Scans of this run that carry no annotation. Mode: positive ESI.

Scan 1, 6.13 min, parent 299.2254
ABUNDANT (above 33% of base peak): 137.1289 174.1367 177.8298 202.1804 219.2014 233.0333 237.2258 245.0591 257.1512 257.2447 263.2468 264.8863 266.0210 275.1666 283.1560 297.1234. LESS ABUNDANT (8-33%): 218.1068.

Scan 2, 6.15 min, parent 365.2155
ABUNDANT (above 33% of base peak): 99.0407 105.0688 211.1658 223.0039 260.3236 265.1457 266.2583 297.1718 316.2996 325.1984 329.2336 349.1727 363.1613 363.2085 363.2227 363.4155. LESS ABUNDANT (8-33%): 257.7997.

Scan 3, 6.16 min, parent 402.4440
ABUNDANT (above 33% of base peak): 132.9896 159.9232 218.8924 219.0308 220.2104 238.1219 241.9820 269.8290 270.2508 279.7777 283.2603 284.2624 286.2823 300.9020 311.0588 319.2190 332.1721 332.9523 360.8556 387.2651 400.3436.

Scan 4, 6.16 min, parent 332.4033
ABUNDANT (above 33% of base peak): 91.0554 92.0627 116.9824 119.0826 170.1865 209.8463 212.2356 240.1035 240.1375 240.2639 270.9120 289.1514 297.1615 313.2527 320.1654 330.2382. LESS ABUNDANT (8-33%): 313.1752.

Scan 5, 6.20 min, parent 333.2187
ABUNDANT (above 33% of base peak): 91.0536 95.8761 119.0881 136.1080 137.1198 210.0309 212.2391 235.0581 235.9620 236.8401 240.2671 253.1845 276.0226 285.2867 291.1039 294.1846 314.1057 327.0096 330.8316 331.0307 331.3059. LESS ABUNDANT (8-33%): 320.7889.

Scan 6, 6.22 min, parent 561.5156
ABUNDANT (above 33% of base peak): 294.2388. LESS ABUNDANT (8-33%): 77.9165 233.1582 237.7291 245.2339 257.1771 271.2233 280.2273 298.2431 320.1868 321.1347 334.1408 375.2090 375.2360 427.2758 467.7454 467.9262 505.1724 525.3721 542.3423 549.0035 558.3477.

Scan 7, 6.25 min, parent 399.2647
ABUNDANT (above 33% of base peak): 283.2632. LESS ABUNDANT (8-33%): 77.9552 142.9350 164.2147 206.9337 290.3576 296.2939 297.2887 299.1581 311.1223 319.2157 320.2191 330.9839 338.8279 343.1235 351.1802 368.0701 376.7025 378.8414 386.0563 394.7180 397.3396.

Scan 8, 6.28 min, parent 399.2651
ABUNDANT (above 33% of base peak): 283.2618. LESS ABUNDANT (8-33%): 95.0829 105.0363 110.0964 134.0682 163.0667 229.1165 238.8659 245.3089 253.0771 262.2410 263.2409 275.1870 293.0869 296.2900 352.2550 354.8668 356.2101 369.2700 381.2738 386.1620 399.2698.

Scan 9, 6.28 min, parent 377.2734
ABUNDANT (above 33% of base peak): 255.9947 297.2388 298.2380 320.1871 356.6910. LESS ABUNDANT (8-33%): 129.1037 178.9651 266.0248 294.0040 297.1515 298.3499 299.9297 300.3468 312.8200 319.2122 336.0791 359.2059 362.1992 363.1276 375.3327. LOW ABUNDANCE (below 8%): 211.2094 297.3299.

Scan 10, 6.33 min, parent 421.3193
ABUNDANT (above 33% of base peak): 341.2656. LESS ABUNDANT (8-33%): 342.2689. LOW ABUNDANCE (below 8%): 169.0180 215.8913 234.0070 272.7892 293.1722 299.1790 323.2176 338.9564 339.1470 341.3199 342.6963 343.2673 343.2784 344.0791 365.1306 369.1899 373.1194 383.7065 384.6503 419.3826.

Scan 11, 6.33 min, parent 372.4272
ABUNDANT (above 33% of base peak): 283.2607 370.3311. LESS ABUNDANT (8-33%): 75.8837 109.1028 119.8822 155.1754 166.0099 213.9775 242.0288 258.8332 284.2720 285.2669 310.3071 311.3051 311.9479 312.3136 327.2261 333.1429 333.2021 354.3349 369.6565 370.2306.

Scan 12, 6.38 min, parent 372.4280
ABUNDANT (above 33% of base peak): 151.0703 165.9556 209.2441 277.2203 283.2610 311.0164 311.2902 331.0809 334.1403 355.2747 369.1620 370.3062. LESS ABUNDANT (8-33%): 162.0236 218.1127 227.9819 284.2622 310.3009 335.2944 341.3043 369.8047 369.9424.

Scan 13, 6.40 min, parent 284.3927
ABUNDANT (above 33% of base peak): 81.1101 120.9541 122.1520 142.8904 145.1207 149.1297 169.0875 171.2212 215.8996 227.8948 237.2198 242.1211 268.2360 268.3077 281.3007.

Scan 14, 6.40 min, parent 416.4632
ABUNDANT (above 33% of base peak): 297.2790 351.1482. LESS ABUNDANT (8-33%): 166.1736 183.1040 233.2218 261.1138 264.7277 278.2386 298.2894 299.2850 300.2911 301.1815 313.1398 333.1428 352.1498 358.2065 369.1699 381.2265 392.4158 394.2194 414.3668 416.4689.

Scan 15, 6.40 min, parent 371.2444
ABUNDANT (above 33% of base peak): 191.0154 224.1999 242.1118 251.9857 265.2589 268.2621 281.2440 283.2630 284.2589 300.2532 310.3188 311.2201 328.1943 329.1937 340.1877 351.1423 351.3400 353.2673 368.9367 369.1628 369.3413. LESS ABUNDANT (8-33%): 333.1300.

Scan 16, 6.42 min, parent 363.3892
ABUNDANT (above 33% of base peak): 97.0858 112.9626 118.9143 137.1301 152.8905 169.1923 195.1249 237.1431 257.1768 258.2469 270.2342 297.1097 314.8145 323.2667 342.2387. LESS ABUNDANT (8-33%): 169.9139 281.1771. LOW ABUNDANCE (below 8%): 141.1757.

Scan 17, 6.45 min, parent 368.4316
ABUNDANT (above 33% of base peak): 136.9194 239.1239 240.9491 274.9985 299.1440 327.2002 327.2254 328.2053 340.7276 345.9487 346.1931 350.3337 366.1480 366.3499.

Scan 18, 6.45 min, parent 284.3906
ABUNDANT (above 33% of base peak): 159.1365 183.1014 193.0865 214.0382 226.1020 239.1455 239.2347 241.1437 249.1759 268.2556.

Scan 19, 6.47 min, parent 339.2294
ABUNDANT (above 33% of base peak): 142.9384 228.1084 247.8742 271.7841 272.9302 273.1143 274.1150 293.1650 296.1197 299.1545 301.1537 303.2817 305.2289 321.3167 337.1668. LESS ABUNDANT (8-33%): 268.9244 271.2922 282.8149 318.1463.

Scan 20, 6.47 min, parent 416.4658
ABUNDANT (above 33% of base peak): 136.9178 297.2801 298.2893. LESS ABUNDANT (8-33%): 103.1138 132.1031 154.9374 224.1704 235.9926 243.0512 246.1072 253.0706 260.2113 299.2837 318.9987 320.1192 333.1391 351.1529 399.2536 410.1219 414.2590 414.3238 416.4652.

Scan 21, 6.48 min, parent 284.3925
ABUNDANT (above 33% of base peak): 94.8675 125.1370 135.0434 139.1076 170.1996 239.2380 250.0847 274.0590. LESS ABUNDANT (8-33%): 157.8289 177.0534 186.0022.

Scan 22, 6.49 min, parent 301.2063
ABUNDANT (above 33% of base peak): 95.0865 149.1321 245.0747 258.9446 285.2695 298.3355 299.3572 301.2034.

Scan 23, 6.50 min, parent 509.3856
ABUNDANT (above 33% of base peak): 429.3151 430.3217. LESS ABUNDANT (8-33%): 346.1336 347.8870 431.3196 507.8107. LOW ABUNDANCE (below 8%): 125.0634 134.0841 148.0454 148.9378 179.1618 202.9763 213.1162 228.2554 290.2180 338.3989 393.8993 413.6552 432.3290 466.3257 503.2728 505.8832.

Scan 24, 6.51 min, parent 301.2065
ABUNDANT (above 33% of base peak): 131.0167 170.9975 181.1064 258.2410 283.0426 285.2700. LESS ABUNDANT (8-33%): 244.1010.

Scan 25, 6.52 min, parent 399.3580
ABUNDANT (above 33% of base peak): 134.9983 136.0500 202.9284 211.9213 274.2667 282.7113 296.2921 309.2752 310.3084 317.7950 319.2974 320.2831 323.1564 332.9525 339.1759 342.8359 365.9200 384.3846 397.2308 397.2839 399.3571. LESS ABUNDANT (8-33%): 297.1582.

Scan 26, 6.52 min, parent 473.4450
ABUNDANT (above 33% of base peak): 121.0681 140.0645 188.1033 188.9968 285.1927 291.8786 305.1456 313.1613 317.1533 327.2473 333.7118 340.2102 353.1181 375.2516 387.1792 393.1735 414.1943 417.3105 419.3047 431.1348 434.0734 471.1518.

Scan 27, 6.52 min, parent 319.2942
ABUNDANT (above 33% of base peak): 151.1513 222.0749 227.0368 271.1448 277.0585 317.0682 317.1533 317.2108 317.2809. LESS ABUNDANT (8-33%): 207.9769.

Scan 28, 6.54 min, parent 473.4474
ABUNDANT (above 33% of base peak): 144.0776 186.1000 221.1536 248.0248 272.9402 289.2058 336.9186 364.0041 391.2190 393.3078 413.2709 414.0891 417.2049 441.7566 446.1129 447.1853 448.1579 459.2844 471.2850 471.3001 471.3333 471.7655.

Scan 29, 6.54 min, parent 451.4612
ABUNDANT (above 33% of base peak): 133.0839 449.3670. LESS ABUNDANT (8-33%): 89.0595 155.1059 165.1264 178.1142 221.1329 283.1666 284.1888 291.2331 295.8460 315.0236 324.3202 339.1504 347.1642 353.3651 372.1742 384.1975 391.3692 417.3147 431.3250 436.2113.

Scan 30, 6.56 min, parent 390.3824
ABUNDANT (above 33% of base peak): 143.1047 149.0206 196.0455 200.7910 229.8942 271.3250 274.1249 288.2387 295.9451 312.2499 330.1769 331.2299 345.1278 349.1357 349.1724 350.1888 379.8567 379.9381 388.2410. LESS ABUNDANT (8-33%): 227.1387.

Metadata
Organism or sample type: Homo sapiens
MS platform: maXis
Preparation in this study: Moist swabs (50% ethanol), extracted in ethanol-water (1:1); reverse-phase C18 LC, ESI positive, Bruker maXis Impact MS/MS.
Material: skin swab
Extract: ethanol-water (1:1)
Method: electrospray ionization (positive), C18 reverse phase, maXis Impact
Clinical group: healthy
Title: 3D molecular analysis of skin surface -man -Woman. MS/MS Data
